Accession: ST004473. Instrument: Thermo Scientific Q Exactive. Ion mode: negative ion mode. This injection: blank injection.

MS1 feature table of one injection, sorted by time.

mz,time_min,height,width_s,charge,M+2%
453.322,2.32,4.3e5,15,-,-
314.206,2.32,3.8e5,9,-,-
467.411,2.32,3.1e5,4,-,-
420.224,2.32,3.0e5,3,-,-
488.323,2.32,2.9e5,3,-,-
509.348,2.32,2.8e5,5,-,-
337.129,2.32,2.7e5,4,-,-
286.102,2.32,2.6e5,5,-,-
146.966,2.33,7.6e5,14,-,-
256.107,2.33,5.0e5,2,-,-
295.155,2.33,4.5e5,4,-,-
437.291,2.33,3.7e5,8,-,-
359.244,2.33,3.4e5,5,-,-
417.177,2.33,3.2e5,6,-,-
434.239,2.33,2.5e5,3,-,-
281.176,2.33,2.1e5,4,-,-
411.312,2.33,9.8e5,8,1,-
301.239,2.33,9.4e5,6,-,-
453.395,2.33,7.7e5,4,-,-
497.458,2.33,6.2e5,4,-,-
919.562,2.33,5.1e5,4,1,-
383.135,2.33,3.5e5,12,-,-
351.254,2.33,3.2e5,5,-,-
511.327,2.33,3.1e5,7,-,-
185.046,2.33,2.4e5,2,-,-
309.171,2.34,1.0e6,22,-,-
441.359,2.34,6.7e5,6,-,-
355.322,2.34,5.4e5,6,-,-
249.150,2.34,4.3e5,6,-,-
499.328,2.34,3.0e5,3,-,-
459.224,2.34,2.7e5,5,-,-
485.276,2.34,2.1e5,4,-,-
698.289,2.34,1.1e6,8,1,-
357.149,2.34,9.3e5,5,1,-
483.442,2.34,6.6e5,5,-,-
295.134,2.34,6.5e5,5,-,-
426.295,2.34,2.8e5,6,-,-
337.238,2.35,9.4e5,7,-,-
245.139,2.35,9.0e5,6,-,-
354.273,2.35,5.9e5,7,-,-
293.139,2.35,5.7e5,6,-,-
307.119,2.35,4.7e5,11,-,-
277.181,2.35,3.7e5,3,-,-
130.930,2.35,3.0e5,4,-,-
261.163,2.35,2.6e5,2,-,-
381.156,2.35,2.5e5,2,-,-
301.218,2.35,8.8e5,6,-,-
201.040,2.35,3.3e5,5,-,-
302.169,2.35,3.0e5,5,-,-
395.281,2.36,6.4e5,10,-,-
309.244,2.36,3.2e5,4,-,-
299.250,2.36,9.8e5,5,-,-
259.155,2.36,7.2e5,7,-,-
698.322,2.36,6.1e5,7,-,-
398.300,2.36,4.1e5,7,-,-
381.265,2.37,1.1e6,8,-,-
340.258,2.37,6.4e5,6,-,-
273.207,2.37,6.4e5,6,-,-
239.202,2.37,5.2e5,8,-,-
303.233,2.37,5.0e5,6,-,-
455.411,2.37,3.9e5,2,-,-
863.500,2.37,3.5e5,3,-,-
303.145,2.37,3.0e5,6,-,-
244.091,2.37,2.7e5,5,-,-
343.177,2.37,7.1e5,5,-,-
255.359,2.37,7.0e5,3,-,-
225.186,2.37,4.3e5,4,-,-
300.117,2.37,2.9e5,3,-,-
179.012,2.38,1.1e6,6,-,-
227.312,2.38,5.0e5,3,-,-
297.409,2.38,3.7e5,2,-,-
327.291,2.38,3.5e5,2,-,-
200.012,2.38,3.4e5,4,-,-
174.122,2.38,4.8e5,4,-,-
374.140,2.38,4.6e5,9,-,-
166.015,2.38,4.5e5,4,-,-
446.276,2.38,4.2e5,4,-,-
267.160,2.39,9.6e5,20,-,-
225.056,2.39,4.0e5,4,-,-
181.009,2.39,3.9e5,5,-,-
409.260,2.39,3.9e5,10,-,-
697.291,2.39,9.2e5,10,-,-
439.307,2.39,8.4e5,11,-,-
425.364,2.39,7.1e5,5,-,-
423.275,2.39,4.9e5,9,-,-
224.028,2.39,3.8e5,6,-,-
173.082,2.39,3.2e5,5,-,-
372.161,2.39,3.1e5,2,-,-
254.127,2.40,9.2e5,5,-,-
655.422,2.40,6.7e5,10,-,-
189.077,2.40,3.7e5,6,-,-
211.170,2.40,3.6e5,4,-,-
188.952,2.40,3.3e5,3,-,-
190.949,2.40,2.6e5,2,-,-
313.275,2.40,1.1e6,5,-,-
177.092,2.40,8.3e5,5,-,-
316.185,2.40,4.4e5,6,-,-
539.431,2.40,4.2e5,4,-,-
417.177,2.40,3.2e5,2,-,-
370.268,2.40,3.1e5,8,-,-
